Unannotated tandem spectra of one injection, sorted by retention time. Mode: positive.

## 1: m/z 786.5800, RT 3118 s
# Mass	rel. int.
184.112	999
185.124	433
186.113	412
187.085	105
188.077	25

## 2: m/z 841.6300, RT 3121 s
# Mass	rel. int.
184.115	20
628.748	22
653.816	23
654.734	160
655.756	147
656.725	999
700.619	59
781.770	41
783.744	118
823.715	24

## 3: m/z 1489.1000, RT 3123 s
# Mass	rel. int.
705.716	226
706.676	758
707.629	233
720.667	104
721.680	33
732.620	40
756.703	33
782.692	999
783.695	660
784.696	93
796.676	131
797.727	101
889.818	36
965.749	327
966.797	465
967.774	110
1429.331	40
1430.308	25

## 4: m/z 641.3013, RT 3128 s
# Mass	rel. int.
267.324	517
340.105	214
622.750	41
624.326	999

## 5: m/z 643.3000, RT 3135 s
# Mass	rel. int.
251.304	33
267.309	357
340.122	33
341.115	30
342.170	128
550.676	21
624.988	76
626.310	999
627.034	30

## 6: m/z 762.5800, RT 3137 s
# Mass	rel. int.
125.000	25
184.073	999
185.077	402
186.078	427
187.081	86

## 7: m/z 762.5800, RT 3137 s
# Mass	rel. int.
184.067	999
185.049	529
186.083	518
187.062	133

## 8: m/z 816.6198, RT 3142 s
# Mass	rel. int.
184.104	73
605.762	37
629.710	115
630.745	158
631.813	999
675.720	442
718.674	72
756.853	82
758.778	172
798.915	76

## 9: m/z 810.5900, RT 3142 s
# Mass	rel. int.
184.063	999
185.088	248
186.076	103

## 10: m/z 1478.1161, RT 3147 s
# Mass	rel. int.
720.717	860
734.691	121
758.716	999
759.713	38
760.731	21
772.823	149
903.745	51
941.796	56
942.844	39
943.806	30
1419.211	56

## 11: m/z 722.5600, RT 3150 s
# Mass	rel. int.
125.000	25
184.073	999
185.077	236
186.078	100

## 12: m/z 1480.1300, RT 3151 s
# Mass	rel. int.
720.704	795
721.672	780
722.653	181
734.701	136
735.707	138
736.715	32
758.721	783
759.691	999
760.672	210
772.690	121
773.720	164
774.727	37
904.004	48
904.788	48
941.917	41
942.821	68
1420.309	82
1421.265	35

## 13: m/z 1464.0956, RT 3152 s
# Mass	rel. int.
705.721	111
706.680	726
720.614	122
732.685	319
746.695	46
758.681	999
759.690	89
772.711	129
889.820	37
915.856	22
941.741	200
942.778	89
943.740	26
1405.237	64

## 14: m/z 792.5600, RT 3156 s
# Mass	rel. int.
184.083	218
605.743	105
606.639	158
607.756	999
608.651	20
623.713	37
650.657	29
651.715	264
774.694	32

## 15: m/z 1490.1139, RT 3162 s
# Mass	rel. int.
732.682	927
733.688	304
746.693	159
747.730	51
758.710	999
759.680	350
772.712	156
773.727	60
915.740	52
916.805	23
941.718	65
942.753	21
1431.221	34
1432.232	43

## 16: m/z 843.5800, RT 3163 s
# Mass	rel. int.
91.054	37
93.069	27
95.086	77
105.071	38
109.101	49
121.103	27
135.117	40
184.073	999
185.077	72
203.180	29
229.090	26
341.302	30
342.309	66
343.313	57
526.379	25
656.570	215
657.574	165
658.575	602

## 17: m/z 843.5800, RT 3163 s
# Mass	rel. int.
655.781	29
656.780	314
657.786	278
658.745	999
758.720	41

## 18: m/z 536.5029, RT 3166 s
# Mass	rel. int.
90.090	68
94.988	61
149.045	641
167.056	172
184.073	874
221.084	126
223.061	93
225.041	98
262.253	114
263.211	61
281.051	777
299.062	999
300.059	95
341.017	121
344.976	273
359.027	237
386.117	61
415.035	299

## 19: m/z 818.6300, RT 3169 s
# Mass	rel. int.
184.096	999
562.407	66
576.482	63
605.861	62
606.720	87
631.721	73
632.721	126
633.713	561
649.728	939
677.729	136
720.727	612
733.801	81
741.673	64
758.770	403
759.772	80
760.806	89
791.761	76
800.750	360

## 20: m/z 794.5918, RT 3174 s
# Mass	rel. int.
184.094	252
185.027	55
605.694	26
607.007	44
607.732	118
608.633	81
609.697	239
611.490	39
625.579	49
650.697	40
651.675	258
652.678	176
653.666	999
696.731	49
735.674	54
751.608	46
776.702	77
777.752	34

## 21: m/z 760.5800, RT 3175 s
# Mass	rel. int.
184.092	999
185.079	296
186.076	103

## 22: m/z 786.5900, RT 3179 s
# Mass	rel. int.
184.030	999
185.027	243
186.041	79
283.256	225
284.244	206
285.291	32
645.559	57
743.627	65

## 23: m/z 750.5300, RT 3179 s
# Mass	rel. int.
184.020	48
283.313	25
361.272	115
362.317	205
363.306	159
388.283	605
389.302	999
390.312	598
609.594	34
732.623	390

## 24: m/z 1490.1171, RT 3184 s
# Mass	rel. int.
706.729	31
732.686	907
733.463	37
746.692	137
758.706	999
759.655	30
772.688	150
784.725	38
915.829	61
941.788	67
1431.211	59

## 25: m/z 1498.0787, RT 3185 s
# Mass	rel. int.
690.662	414
704.740	76
740.685	26
749.701	28
758.658	999
759.345	34
778.965	22
808.700	532
822.829	63
873.905	22
991.860	53
1439.352	53

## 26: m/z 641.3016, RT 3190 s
# Mass	rel. int.
249.285	40
267.315	539
340.079	210
529.480	33
584.489	74
585.471	246
622.919	192
624.232	999
624.882	27

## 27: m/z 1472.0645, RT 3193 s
# Mass	rel. int.
690.670	297
704.800	32
732.798	999
758.711	22
782.222	21
782.841	409
796.825	70
1413.284	30

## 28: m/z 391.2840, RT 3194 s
# Mass	rel. int.
113.105	370
149.014	858
167.024	188
261.062	201
279.136	999
373.317	47

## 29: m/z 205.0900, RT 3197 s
# Mass	rel. int.
92.979	687
99.057	662
106.952	907
121.100	716
159.120	713
163.969	999
170.158	689
187.111	938

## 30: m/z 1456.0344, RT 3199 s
# Mass	rel. int.
95.086	69
97.907	58
184.073	688
188.190	62
250.936	50
287.111	63
313.274	304
336.713	48
575.503	999
599.503	765
624.898	58
846.816	59
988.116	56
1195.593	56
1233.642	107
1295.633	160
1296.831	101
1409.379	64

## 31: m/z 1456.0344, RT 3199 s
# Mass	rel. int.
313.331	55
575.607	766
599.637	789
716.591	659
740.595	999

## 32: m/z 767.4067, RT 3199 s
# Mass	rel. int.
124.999	27
169.155	21
184.073	999
185.077	88
329.174	51
384.713	21
388.129	21
497.740	21
597.086	20
626.522	161
669.473	214
688.432	21

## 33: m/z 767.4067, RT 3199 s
# Mass	rel. int.
184.122	45
393.447	29
624.678	26
625.693	107
626.695	999
669.662	71
749.606	74
750.521	824
751.173	29

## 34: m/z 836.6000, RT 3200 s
# Mass	rel. int.
184.026	653
185.122	180
186.085	61
651.642	999
652.385	42
653.588	24
818.725	27
819.722	22

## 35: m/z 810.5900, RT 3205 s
# Mass	rel. int.
184.059	999
185.034	252
186.035	111
482.541	49
552.451	28

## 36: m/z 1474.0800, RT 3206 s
# Mass	rel. int.
690.689	666
691.785	91
692.840	35
704.807	131
716.676	54
732.783	62
733.712	45
734.735	35
742.678	53
758.755	942
782.748	91
783.817	74
784.784	999
796.875	32
798.798	131
869.884	23
873.878	44
967.953	73

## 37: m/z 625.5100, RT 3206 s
# Mass	rel. int.
145.118	110
157.063	126
159.085	123
169.163	64
173.223	69
187.205	88
197.233	69
199.130	98
201.225	88
209.260	72
227.246	74
239.264	139
269.328	77
313.366	348
339.359	999
369.345	238
569.634	81
607.639	126

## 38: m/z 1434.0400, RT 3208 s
# Mass	rel. int.
575.629	765
576.630	999
577.619	513
715.788	38
716.675	593
717.661	888
718.645	510
719.494	23

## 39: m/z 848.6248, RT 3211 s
# Mass	rel. int.
184.165	40
488.591	40
564.342	71
566.368	101
605.743	121
607.552	69
608.527	114
623.658	36
663.791	35
665.572	139
681.758	34
750.721	34
788.804	36
789.665	159
790.726	226
813.766	67
830.731	999
831.747	29

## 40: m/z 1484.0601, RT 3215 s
# Mass	rel. int.
339.295	42
575.622	386
576.659	495
577.666	162
625.642	646
626.674	963
627.642	503
692.692	184
693.779	137
694.840	43
716.664	307
717.673	399
718.683	239
766.692	654
767.687	999
768.665	645
790.796	147
791.763	144

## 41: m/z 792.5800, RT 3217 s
# Mass	rel. int.
184.123	984
185.100	272
186.140	94
550.536	34
551.490	75
552.554	98
605.717	39
606.721	52
607.722	300
651.678	999

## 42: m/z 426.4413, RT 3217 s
# Mass	rel. int.
100.138	71
126.114	56
139.103	106
149.153	73
151.193	89
165.066	157
199.196	83
236.299	71
259.278	470
284.267	64
367.773	77
376.253	111
391.459	104
392.267	141
396.808	96
407.456	110
408.458	908
409.487	999

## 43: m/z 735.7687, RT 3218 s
# Mass	rel. int.
104.107	45
125.000	43
184.073	999
185.077	277
186.078	243
187.081	49
368.388	21

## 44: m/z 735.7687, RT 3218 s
# Mass	rel. int.
184.067	918
185.086	312
186.149	286
187.106	47
252.317	31
350.307	999
351.369	27
361.322	162
370.834	53
376.332	749
387.360	470
480.567	42
551.553	66
575.678	40
576.856	36
595.670	130
623.877	68
718.755	551

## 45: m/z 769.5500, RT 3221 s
# Mass	rel. int.
95.086	61
125.000	60
146.982	351
184.073	999
185.077	127
240.231	41
268.265	30
564.503	83
586.488	35
609.231	22
704.864	21
751.568	21

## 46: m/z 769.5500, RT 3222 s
# Mass	rel. int.
184.066	126
185.012	21
586.625	44
600.738	30
601.695	28
626.707	193
627.708	185
628.691	999
709.648	85
710.640	307

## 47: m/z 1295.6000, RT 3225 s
# Mass	rel. int.
645.286	222
683.769	337
685.931	206
691.522	181
718.673	231
758.932	698
784.677	199
785.817	269
929.905	223
933.054	251
934.815	191
989.879	178
1015.729	201
1126.827	212
1263.104	246
1264.505	210
1277.115	278
1278.059	999

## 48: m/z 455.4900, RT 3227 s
# Mass	rel. int.
149.146	63
187.178	71
203.213	57
299.329	60
329.335	37
337.363	38
341.361	42
357.774	36
369.441	103
394.473	335
399.208	299
412.371	36
413.353	97
419.807	91
425.667	58
437.471	999
438.427	442
439.202	56

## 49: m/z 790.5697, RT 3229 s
# Mass	rel. int.
184.094	378
550.456	58
605.683	999
649.652	135

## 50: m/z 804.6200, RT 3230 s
# Mass	rel. int.
146.982	113
179.982	30
184.073	999
198.089	52
221.068	206
222.071	33
457.202	42
475.214	27
599.502	44
605.550	40
621.485	399
745.476	161
761.448	27

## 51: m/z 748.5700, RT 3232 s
# Mass	rel. int.
184.073	999
185.077	243
186.078	101
748.581	21

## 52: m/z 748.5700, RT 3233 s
# Mass	rel. int.
184.108	999
185.092	314
186.095	96
361.319	65
364.340	228
385.342	98
388.327	319
390.358	41
624.613	27
730.681	100

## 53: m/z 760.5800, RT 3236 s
# Mass	rel. int.
184.126	999
185.131	305
186.122	117

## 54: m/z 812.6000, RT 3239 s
# Mass	rel. int.
184.046	999
185.075	220
186.075	88
208.005	90
237.201	23
605.751	83
627.675	123
671.661	59
714.698	66
725.673	73
753.579	393
754.353	21
794.731	182

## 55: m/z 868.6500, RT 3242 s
# Mass	rel. int.
184.108	29
262.168	25
572.558	28
612.232	23
681.885	95
682.831	132
683.757	999
684.529	41
727.776	144
808.686	87
809.780	34
810.835	70
836.759	27
850.830	63
851.850	28

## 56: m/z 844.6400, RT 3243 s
# Mass	rel. int.
184.090	403
262.083	109
545.518	49
546.505	75
633.929	59
657.755	270
658.804	235
659.735	999
661.587	54
701.673	76
702.780	100
703.702	665
759.834	129
784.719	120
785.637	265
786.796	112
826.823	209
827.695	62

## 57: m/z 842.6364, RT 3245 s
# Mass	rel. int.
544.504	29
655.691	80
656.698	102
657.691	999
701.688	199
783.632	21
784.723	106
810.728	22

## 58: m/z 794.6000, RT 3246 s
# Mass	rel. int.
184.084	999
185.080	245
186.045	87
652.663	28
653.677	251
735.665	53

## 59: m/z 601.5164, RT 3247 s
# Mass	rel. int.
135.119	126
147.134	69
149.128	172
151.141	73
161.168	103
163.185	166
175.198	98
177.209	122
189.173	61
191.214	97
245.295	168
249.314	102
263.302	785
319.358	999
321.385	267
527.666	428
545.665	208
583.603	119

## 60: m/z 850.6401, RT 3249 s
# Mass	rel. int.
184.065	168
243.081	146
462.466	334
551.573	158
637.685	114
651.804	149
665.750	356
718.740	121
719.679	831
729.635	311
732.776	262
733.716	999
734.750	116
790.742	99
791.694	245
792.748	185
815.829	97
832.690	820

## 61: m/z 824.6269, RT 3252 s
# Mass	rel. int.
184.067	999
185.148	259
186.192	98
198.184	200
436.358	85
496.482	99
525.625	68
551.598	84
611.623	67
639.781	225
683.704	147
693.605	104
707.750	66
764.731	93
765.620	318
766.582	286
806.825	559
807.819	140

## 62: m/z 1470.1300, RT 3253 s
# Mass	rel. int.
734.762	917
735.716	999
736.670	207
748.704	141
749.709	175
750.731	31
917.783	51
918.778	80
919.823	21
1410.208	42
1411.294	21

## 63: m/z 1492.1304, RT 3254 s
# Mass	rel. int.
573.576	35
574.562	29
697.617	33
698.718	42
734.073	22
734.692	848
735.511	28
748.750	180
749.728	20
756.681	197
757.669	240
758.694	999
759.665	20
772.721	164
917.844	59
941.778	56
1433.325	47
1492.122	66

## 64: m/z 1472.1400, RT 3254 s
# Mass	rel. int.
125.000	49
184.074	999
185.077	214
186.078	113
736.577	24

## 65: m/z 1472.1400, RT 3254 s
# Mass	rel. int.
734.837	368
735.832	999
736.768	991
737.720	520
738.709	72
748.787	53
749.769	149
750.744	165
751.749	80
918.831	49
919.814	71
920.813	48
1412.355	62
1413.307	22

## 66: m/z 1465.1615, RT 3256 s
# Mass	rel. int.
713.797	24
731.081	33
731.700	507
734.675	721
745.760	40
748.698	78
914.820	35
917.741	999

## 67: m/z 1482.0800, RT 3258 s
# Mass	rel. int.
734.707	825
735.734	999
736.759	159
745.784	55
746.742	954
747.757	990
748.695	420
749.721	149
760.871	166
761.694	107
762.832	37
917.859	63
918.778	38
929.852	65
930.939	98
1114.422	62
1115.299	40
1422.390	112

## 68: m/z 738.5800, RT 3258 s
# Mass	rel. int.
125.000	38
184.073	999
185.077	446
186.078	517
187.081	112
188.082	24

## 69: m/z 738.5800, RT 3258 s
# Mass	rel. int.
184.133	999
185.107	576
186.110	581
187.115	163
188.128	51
500.556	22

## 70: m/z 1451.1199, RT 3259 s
# Mass	rel. int.
716.716	181
717.723	209
718.748	999
730.771	31
731.752	43
732.726	111
734.723	775
735.707	243
736.736	38
748.749	140
749.797	39
900.841	21
901.839	40
917.783	102
918.834	29
1393.351	51

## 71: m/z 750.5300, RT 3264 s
# Mass	rel. int.
184.133	29
198.119	266
199.099	88
364.302	842
365.433	999
366.412	742
385.442	111
386.469	507
387.373	325
388.327	44
389.192	48
732.669	615

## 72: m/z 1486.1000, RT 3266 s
# Mass	rel. int.
720.742	171
732.895	380
734.709	326
735.761	386
736.682	640
737.737	594
748.828	279
749.695	229
750.945	322
751.904	325
754.799	293
766.867	468
768.984	585
769.806	163
781.314	193
918.031	219
1119.267	999
1120.241	559

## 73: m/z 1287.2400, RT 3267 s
# Mass	rel. int.
678.375	192
734.784	999
735.805	868
736.690	47
995.849	940

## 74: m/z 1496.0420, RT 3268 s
# Mass	rel. int.
106.912	39
142.909	40
184.073	999
185.076	109
335.389	40
359.054	42
942.113	44
1069.970	45
1161.477	42
1259.297	63
1285.617	72
1296.915	66
1297.294	397
1297.946	66
1319.861	46
1405.374	45
1468.099	60
1470.054	67

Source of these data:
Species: Mus musculus; MERS coronavirus
MS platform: LTQ Orbitrap Velos
Treatment: icMERS-CoV MA1 infection, 5x10^4 pfu
Dose: 5x10^4 pfu
Method: lipidomics LC-MS/MS positive mode, LTQ Orbitrap Velos, HSS T3
Time: day 2
Strain: C57BL/6J-hDPP4
Material: lung
Dataset: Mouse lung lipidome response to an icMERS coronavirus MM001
